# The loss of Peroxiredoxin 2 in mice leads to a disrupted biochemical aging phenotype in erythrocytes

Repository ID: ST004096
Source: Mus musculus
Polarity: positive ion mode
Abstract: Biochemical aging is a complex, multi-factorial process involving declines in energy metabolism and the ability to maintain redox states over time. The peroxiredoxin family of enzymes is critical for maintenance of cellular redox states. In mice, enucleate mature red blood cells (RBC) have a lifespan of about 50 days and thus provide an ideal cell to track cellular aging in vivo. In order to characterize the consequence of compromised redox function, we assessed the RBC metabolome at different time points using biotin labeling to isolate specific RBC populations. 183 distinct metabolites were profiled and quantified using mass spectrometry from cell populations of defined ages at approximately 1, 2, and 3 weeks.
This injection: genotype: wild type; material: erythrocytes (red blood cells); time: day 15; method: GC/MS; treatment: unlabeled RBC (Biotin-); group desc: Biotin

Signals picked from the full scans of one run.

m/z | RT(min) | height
230.2 | 8.15 | 5.2e5
156.1 | 8.16 | 4.8e6
73.0 | 8.16 | 3.1e6
147.1 | 8.16 | 1.2e6
155.0 | 8.16 | 5.3e5
258.1 | 8.16 | 4.0e5
72.2 | 8.16 | 4.1e5
142.2 | 8.80 | 5.2e5
73.1 | 8.83 | 3.2e6
246.2 | 8.83 | 3.2e6
147.1 | 8.83 | 1.1e6
127.6 | 8.83 | 3.7e5
72.3 | 8.83 | 3.6e5
156.1 | 8.83 | 3.4e5
128.2 | 8.84 | 7.1e5
73.0 | 9.09 | 8.1e5
451.2 | 9.09 | 7.6e5
452.2 | 9.09 | 3.8e5
92.1 | 9.30 | 2.8e6
91.1 | 9.30 | 2.5e6
218.2 | 9.30 | 7.0e5
277.2 | 9.35 | 3.6e6
73.0 | 9.36 | 4.6e6
292.3 | 9.36 | 1.6e6
57.1 | 9.36 | 7.0e5
221.2 | 9.36 | 6.9e5
147.1 | 9.57 | 1.8e6
226.8 | 9.57 | 5.8e5
317.2 | 9.57 | 5.3e5
73.0 | 9.57 | 4.3e6
227.2 | 9.57 | 2.0e6
147.1 | 9.57 | 1.9e6
203.2 | 9.57 | 1.6e6
228.2 | 9.57 | 5.6e5
156.1 | 9.57 | 4.9e5
128.2 | 9.57 | 4.2e5
216.1 | 9.57 | 3.7e5
72.2 | 9.58 | 3.9e5
116.2 | 9.72 | 1.9e6
73.0 | 9.73 | 1.8e7
117.0 | 9.73 | 1.4e7
271.3 | 9.73 | 1.3e7
75.0 | 9.73 | 1.2e7
129.0 | 9.73 | 6.1e6
132.1 | 9.73 | 3.8e6
145.1 | 9.73 | 3.3e6
55.1 | 9.73 | 2.9e6
131.1 | 9.73 | 2.4e6
74.1 | 9.73 | 2.4e6
69.1 | 9.73 | 1.2e6
57.1 | 9.73 | 8.7e5
133.1 | 9.73 | 8.4e5
227.3 | 9.73 | 7.3e5
95.1 | 9.73 | 6.0e5
71.1 | 9.73 | 5.8e5
61.1 | 9.73 | 5.6e5
98.1 | 9.73 | 5.2e5
56.1 | 9.73 | 4.9e5
243.2 | 9.73 | 4.7e5
67.1 | 9.73 | 4.7e5
201.3 | 9.73 | 4.3e5
269.2 | 9.73 | 4.3e5
81.2 | 9.73 | 4.2e5
143.2 | 9.73 | 3.9e5
70.1 | 9.73 | 3.8e5
97.1 | 9.73 | 3.8e5
59.1 | 9.73 | 3.7e5
83.2 | 9.73 | 3.5e5
115.1 | 9.73 | 3.4e5
270.3 | 9.73 | 8.9e5
72.0 | 9.73 | 8.0e5
128.1 | 9.73 | 3.4e5
299.1 | 9.75 | 1.0e6
357.2 | 9.75 | 8.2e5
253.1 | 9.84 | 8.2e5
155.0 | 9.85 | 4.7e5
73.1 | 9.85 | 1.3e6
156.1 | 9.85 | 8.6e5
75.1 | 9.85 | 4.2e5
145.9 | 10.03 | 3.4e5
218.1 | 10.04 | 1.7e7
73.0 | 10.04 | 1.6e7
226.1 | 10.04 | 6.3e6
147.1 | 10.04 | 3.1e6
228.1 | 10.04 | 2.4e6
227.1 | 10.04 | 1.7e6
217.0 | 10.04 | 1.7e6
100.1 | 10.04 | 1.3e6
300.2 | 10.04 | 9.4e5
216.4 | 10.04 | 8.4e5
225.2 | 10.04 | 8.4e5
125.0 | 10.04 | 8.1e5
71.9 | 10.04 | 7.4e5
299.1 | 10.04 | 5.5e5
133.1 | 10.04 | 4.8e5
211.1 | 10.04 | 4.3e5
130.1 | 10.04 | 4.0e5
103.0 | 10.04 | 3.6e5
302.1 | 10.04 | 3.5e5
301.1 | 10.04 | 3.5e5
132.1 | 10.04 | 3.5e5
217.4 | 10.04 | 1.4e6
59.1 | 10.04 | 4.9e5
131.1 | 10.04 | 3.8e5
257.1 | 10.12 | 3.9e5
73.0 | 10.12 | 1.1e6
174.2 | 10.12 | 4.2e5
147.1 | 10.12 | 3.9e5
142.2 | 10.13 | 1.0e6
188.2 | 10.52 | 3.4e5
73.0 | 10.52 | 1.3e6
147.1 | 10.52 | 3.7e5
246.3 | 10.61 | 4.7e5
92.1 | 10.61 | 3.0e6
91.1 | 10.61 | 2.4e6
133.2 | 10.61 | 3.6e5
57.2 | 10.61 | 3.3e5
73.1 | 10.74 | 4.4e6
174.2 | 10.74 | 2.9e6
317.3 | 10.74 | 2.2e6
156.2 | 10.74 | 1.5e6
128.1 | 10.74 | 1.1e6
147.1 | 10.74 | 6.7e5
173.5 | 10.74 | 6.3e5
230.1 | 10.74 | 5.8e5
72.2 | 10.74 | 4.0e5
200.3 | 10.74 | 4.0e5
316.4 | 10.74 | 3.6e5
86.1 | 10.74 | 3.6e5
100.1 | 10.74 | 3.5e5
73.1 | 11.36 | 1.8e6
313.3 | 11.36 | 1.5e6
75.0 | 11.36 | 1.0e6
72.5 | 11.36 | 3.8e5
55.1 | 11.36 | 3.4e5
117.1 | 11.37 | 1.3e6
129.1 | 11.37 | 4.9e5
145.2 | 11.37 | 4.5e5
132.1 | 11.37 | 4.3e5
217.2 | 11.54 | 7.6e5
73.1 | 11.55 | 1.2e6
305.2 | 11.55 | 8.4e5
147.1 | 11.55 | 5.6e5
191.1 | 11.55 | 4.0e5
92.1 | 11.62 | 4.7e6
91.1 | 11.62 | 3.8e6
274.3 | 11.62 | 9.2e5
133.1 | 11.62 | 4.5e5
57.1 | 11.62 | 4.3e5
105.1 | 11.62 | 3.5e5
147.0 | 11.63 | 3.5e5
299.1 | 11.93 | 1.2e6
73.0 | 11.93 | 1.1e6
211.1 | 11.93 | 6.8e5
297.1 | 11.93 | 4.6e5
387.2 | 11.93 | 3.8e5
147.1 | 12.01 | 3.4e5
73.1 | 12.02 | 8.8e5
73.1 | 12.07 | 7.5e5
75.1 | 12.07 | 4.4e5
75.0 | 12.16 | 7.7e5
341.4 | 12.16 | 5.8e5
129.1 | 12.16 | 3.9e5
145.1 | 12.16 | 3.5e5
73.0 | 12.16 | 1.3e6
117.0 | 12.16 | 8.5e5
144.1 | 12.20 | 4.7e5
116.1 | 12.20 | 4.4e5
144.3 | 12.20 | 5.7e5
174.1 | 12.20 | 3.4e5
92.1 | 12.41 | 3.7e6
91.1 | 12.41 | 2.6e6
57.2 | 12.41 | 4.2e5
302.3 | 12.42 | 6.0e5
75.1 | 12.60 | 3.9e5
258.3 | 12.62 | 3.3e5
92.1 | 13.07 | 4.1e6
91.1 | 13.07 | 2.8e6
330.3 | 13.07 | 5.4e5
57.2 | 13.07 | 4.2e5
71.2 | 13.07 | 3.6e5
133.1 | 13.07 | 3.5e5
72.6 | 13.17 | 3.3e5
147.1 | 13.31 | 3.6e5
72.6 | 13.36 | 4.0e5
73.0 | 13.37 | 9.1e5
72.5 | 14.28 | 4.1e5
133.1 | 14.66 | 3.6e5
333.4 | 14.72 | 2.2e6
359.4 | 14.72 | 1.6e6
374.4 | 14.72 | 1.5e6
373.5 | 14.72 | 9.1e5
76.0 | 14.72 | 8.8e5
261.4 | 14.72 | 8.5e5
332.4 | 14.72 | 7.4e5
164.2 | 14.72 | 6.7e5
150.2 | 14.72 | 6.5e5
113.1 | 14.72 | 6.4e5
260.3 | 14.72 | 5.7e5
220.3 | 14.72 | 5.5e5
